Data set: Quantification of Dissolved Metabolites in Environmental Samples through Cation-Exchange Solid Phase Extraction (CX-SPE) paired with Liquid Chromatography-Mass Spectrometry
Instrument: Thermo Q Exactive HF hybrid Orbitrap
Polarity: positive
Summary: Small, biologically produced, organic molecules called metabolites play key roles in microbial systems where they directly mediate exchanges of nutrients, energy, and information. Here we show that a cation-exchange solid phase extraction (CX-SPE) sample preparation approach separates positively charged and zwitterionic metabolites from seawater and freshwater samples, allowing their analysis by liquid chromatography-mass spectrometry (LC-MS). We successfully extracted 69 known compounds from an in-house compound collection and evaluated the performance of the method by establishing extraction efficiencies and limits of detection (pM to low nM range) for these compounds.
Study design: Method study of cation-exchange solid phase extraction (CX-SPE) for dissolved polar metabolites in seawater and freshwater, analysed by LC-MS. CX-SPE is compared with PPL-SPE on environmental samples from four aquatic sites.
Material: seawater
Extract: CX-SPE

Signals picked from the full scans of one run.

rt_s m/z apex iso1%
521 138.066 2.6e5 -
521 148.087 2.5e5 -
521 62.983 2.3e5 -
521 184.108 2.2e5 -
521 231.134 2.2e5 -
521 182.129 2.2e5 -
521 157.097 2.2e5 -
521 144.077 2.1e5 -
521 202.109 2.1e5 -
521 96.045 2.1e5 -
521 176.093 2.0e5 -
521 226.122 2.0e5 -
521 176.140 1.9e5 -
521 69.045 1.9e5 -
521 204.125 1.8e5 -
521 108.056 1.8e5 -
521 216.125 1.8e5 -
521 232.120 1.8e5 -
521 192.124 1.7e5 -
521 123.092 1.7e5 -
521 153.077 1.7e5 -
521 381.110 1.6e5 -
521 159.113 1.6e5 -
521 162.113 1.6e5 -
521 198.124 1.6e5 -
521 153.102 1.5e5 -
521 138.055 1.5e5 -
521 76.076 1.5e5 -
521 233.115 1.4e5 -
521 162.103 1.4e5 -
521 160.108 1.3e5 -
525 236.150 1.4e5 -
525 72.081 2.5e5 -
526 155.054 1.2e6 5
526 177.036 5.8e5 5
526 152.057 1.7e5 -
527 100.113 1.6e5 -
529 95.025 2.4e5 -
530 122.081 1.7e6 5
530 180.102 2.1e5 -
530 113.035 2.0e5 -
530 271.152 1.7e5 -
530 333.169 1.7e5 12
532 121.032 8.3e5 4
533 270.148 1.8e6 -
533 395.053 1.6e5 11
534 183.965 2.3e5 -
534 606.141 1.5e5 -
536 104.071 1.1e6 -
541 339.621 1.9e5 -
542 234.077 7.0e6 7
542 446.169 3.3e5 -
543 128.954 2.7e5 -
551 224.128 2.6e5 -
552 155.082 3.1e5 10
553 91.030 2.2e5 -
554 75.056 1.9e5 -
555 292.036 3.1e5 8
555 503.124 1.9e5 31
555 60.045 8.7e5 -
555 153.090 5.9e5 5
555 80.948 2.3e5 -
557 117.114 8.2e5 5
558 169.072 9.2e5 6
558 116.071 4.7e5 6
559 123.115 3.4e6 6
559 122.109 8.1e5 -
559 121.102 2.0e5 -
560 77.110 3.1e5 -
561 134.081 2.4e5 -
561 191.054 1.3e5 -
563 194.118 1.0e6 12
563 75.056 2.1e5 -
570 130.159 1.6e5 -
571 100.113 1.4e5 -
573 60.045 8.8e5 -
574 250.051 8.7e5 -
578 88.076 2.3e5 -
582 106.087 4.8e5 -
582 411.990 1.7e5 -
587 132.102 5.1e6 6
588 91.030 2.1e5 -
590 60.045 9.4e5 -
590 75.056 2.1e5 -
595 60.058 4.9e5 -
596 89.035 1.9e5 -
599 60.045 9.5e5 -
600 162.113 4.6e5 8
603 135.048 3.2e6 6
604 160.133 2.9e5 7
605 74.061 1.5e5 -
605 128.057 1.5e5 -
606 146.118 1.7e5 -
606 100.113 1.4e5 -
607 87.092 2.1e5 -
609 129.066 6.8e5 7
610 87.092 1.8e7 -
610 73.077 1.1e7 -
610 111.092 6.5e6 -
610 101.071 5.2e6 -
610 97.077 4.6e6 -
610 85.077 3.4e6 -
610 112.087 3.4e6 5
610 113.108 2.5e6 -
610 98.072 2.4e6 -
610 181.012 2.0e6 -
610 141.074 1.8e6 -
610 126.103 1.3e6 -
610 99.092 1.2e6 -
610 129.103 1.0e6 -
610 115.087 9.2e5 -
610 103.087 8.2e5 -
610 110.072 7.9e5 -
610 124.100 7.1e5 -
610 102.067 6.9e5 -
610 127.087 6.9e5 -
610 140.082 6.5e5 -
610 109.076 6.2e5 -
610 154.098 5.6e5 -
610 100.087 5.5e5 -
610 89.072 4.9e5 -
610 138.103 4.6e5 -
610 117.114 4.4e5 -
610 75.056 4.4e5 -
610 113.071 4.3e5 -
610 122.072 4.1e5 -
610 136.087 4.0e5 -
610 117.103 4.0e5 -
610 168.113 3.9e5 -
610 140.118 3.9e5 -
610 142.098 3.8e5 -
610 150.103 3.7e5 -
610 131.082 3.7e5 -
610 99.056 3.7e5 -
610 151.098 3.7e5 -
610 139.098 3.6e5 -
610 117.066 3.5e5 -
610 132.102 3.4e5 -
610 163.098 3.3e5 -
610 145.097 3.2e5 -
610 126.067 3.2e5 -
610 165.114 3.2e5 -
610 125.071 3.2e5 -
610 125.108 3.0e5 -
610 128.082 3.0e5 -
610 84.056 2.9e5 -
610 152.118 2.8e5 -
610 70.066 2.7e5 -
610 170.093 2.5e5 -
610 167.093 2.4e5 -
610 340.084 2.3e5 -
610 166.098 2.3e5 -
610 130.123 2.3e5 -
610 71.061 2.3e5 -
610 114.067 2.3e5 -
610 143.118 2.2e5 -
610 86.061 2.2e5 -
610 190.109 2.1e5 -
610 178.109 2.0e5 -
610 139.087 1.9e5 -
610 149.082 1.9e5 -
610 152.082 1.7e5 -
610 195.124 1.7e5 -
610 81.045 1.7e5 -
610 138.066 1.6e5 -
610 184.108 1.6e5 -
610 148.087 1.5e5 -
610 139.123 1.5e5 -
610 382.131 1.5e5 -
610 144.077 1.5e5 -
610 155.118 1.4e5 -
610 146.093 1.4e5 -
610 96.056 1.4e5 -
610 175.098 1.3e5 -
610 158.093 1.3e5 -
610 143.082 1.3e5 -
610 155.087 1.3e5 -
611 60.045 1.0e6 -
611 429.016 1.6e5 -
613 236.149 1.5e5 12
617 130.047 8.4e5 3
629 91.030 1.9e5 -
632 113.108 1.6e5 -
633 87.092 1.2e6 -
633 73.077 9.4e5 4
633 111.092 4.5e5 7
633 97.077 3.8e5 -
633 98.072 3.0e5 -
633 85.077 2.9e5 -
636 157.074 8.9e5 7
636 156.077 1.6e5 -
637 212.033 1.4e5 -
641 111.069 3.1e5 -
641 176.128 1.4e5 -
650 87.092 7.4e5 -
651 90.056 2.4e5 -
653 93.074 1.6e6 3
656 147.077 1.6e5 -
666 179.074 2.6e5 10
670 128.954 8.8e5 -
676 132.077 1.3e5 -
676 87.092 1.0e6 -
676 73.077 7.0e5 -
676 111.092 3.2e5 -
679 159.077 2.5e5 7
683 60.058 4.9e5 -
684 60.045 1.0e6 -
685 62.061 4.0e5 -
686 405.200 1.6e5 21
687 353.056 2.0e6 10
687 375.038 2.9e5 15
687 148.061 1.5e5 -
688 64.017 1.8e5 -
688 431.033 1.7e5 15
691 162.009 1.8e5 -
696 278.904 1.4e5 -
699 146.093 2.5e5 6
702 87.092 5.2e5 5
702 73.077 4.1e5 3
705 90.056 3.2e5 -
710 148.061 1.6e5 -
714 130.159 1.7e5 -
715 102.092 2.1e5 -
725 60.058 4.6e5 -
735 88.076 1.7e5 -
740 87.092 8.9e5 -
740 73.077 6.6e5 4
740 111.092 2.5e5 -
740 85.077 1.9e5 -
757 60.058 4.8e5 -
760 399.128 2.0e5 -
761 377.146 1.4e6 -
761 372.191 9.7e5 -
761 376.143 1.8e5 -
761 179.035 1.5e5 -
762 88.076 1.6e5 -
766 87.092 4.1e5 -
766 111.092 1.7e5 -
768 189.005 3.5e5 -
768 173.031 2.4e5 -
768 167.023 2.2e5 -
768 216.995 1.4e5 -
768 228.998 1.3e5 -
775 60.058 4.4e5 -
783 60.058 4.7e5 -
792 60.058 4.4e5 -
793 87.092 5.2e5 -
793 111.092 1.6e5 -
814 168.946 2.0e5 -
820 128.954 2.2e6 -
832 87.092 2.4e5 -
833 60.058 5.3e5 -
836 234.918 2.5e5 -
842 62.983 3.5e5 -
848 144.928 2.4e5 -
862 87.092 5.6e5 -
863 319.107 9.8e5 12
863 246.965 7.5e5 8
863 470.941 3.1e5 17
863 308.939 1.5e5 -
864 287.992 3.3e5 12
864 268.947 2.6e5 -
864 117.114 2.0e5 -
868 60.058 5.2e5 -
873 100.076 2.0e5 -
877 156.949 1.8e5 -
884 204.913 1.9e5 -
887 284.870 2.4e5 -
888 117.114 2.8e5 5
889 354.027 1.5e5 -
890 262.888 7.7e5 -
891 257.092 2.3e5 -
894 60.058 6.1e5 -
896 215.081 2.5e6 -
896 133.028 2.6e5 -
896 220.916 1.4e5 -
897 137.983 3.1e5 -
897 252.977 1.3e5 -
899 60.058 5.4e5 -
899 257.933 1.7e5 -
900 60.045 1.7e6 -
902 142.939 8.4e5 -
902 382.837 3.1e5 -
903 270.148 1.8e6 9
905 284.870 2.4e5 -
905 306.852 1.4e5 -
906 164.921 9.2e5 -
907 60.058 5.2e5 -
916 204.913 2.6e5 -
926 62.061 2.5e5 3
927 60.058 4.8e5 -
929 87.092 1.5e5 -
940 60.058 4.6e5 -
945 60.058 4.9e5 -
957 87.092 9.0e5 -
957 73.077 6.4e5 -
960 60.058 5.3e5 -
972 60.058 5.6e5 -
995 60.058 5.5e5 -
1036 153.090 1.6e5 5
1043 87.092 1.9e5 -
1050 60.058 5.6e5 -
1080 87.092 4.2e5 -
1100 60.058 5.6e5 -
1104 74.061 1.4e5 -
1109 60.058 6.0e5 -
1134 60.058 5.6e5 -
1139 87.092 1.9e5 -
1147 60.058 5.6e5 -
1168 88.076 1.3e5 -
1223 60.058 5.8e5 -
1230 87.092 1.6e5 -
1249 60.058 5.6e5 -
1261 128.954 2.7e6 -
1261 274.910 1.9e5 -
1261 179.035 1.7e5 -
1271 60.058 5.6e5 -
1271 97.992 1.5e5 -
1275 60.064 1.9e6 -
1276 60.058 5.9e5 -
1278 168.946 2.7e5 -
1278 144.928 2.2e5 -
1282 234.918 3.4e5 -
1287 62.982 3.8e5 -
1291 87.092 6.7e6 -
1291 85.077 5.2e6 -
1291 73.077 2.3e6 -
1291 111.092 2.2e6 -
1291 103.087 1.8e6 -
1291 126.103 1.4e6 -
1291 111.080 1.2e6 -
1291 130.098 7.7e5 -
1291 70.066 6.9e5 -
1291 113.108 6.0e5 -
1291 100.087 5.0e5 -
1291 109.076 4.5e5 -
1291 99.092 4.4e5 -
1291 89.072 3.9e5 -
1291 115.087 3.7e5 -
1291 117.103 3.6e5 -
1291 142.098 3.5e5 -
1291 101.108 2.8e5 -
1291 138.103 2.1e5 -
1291 140.118 2.1e5 -
1291 129.103 2.0e5 -
1295 99.080 4.2e5 -
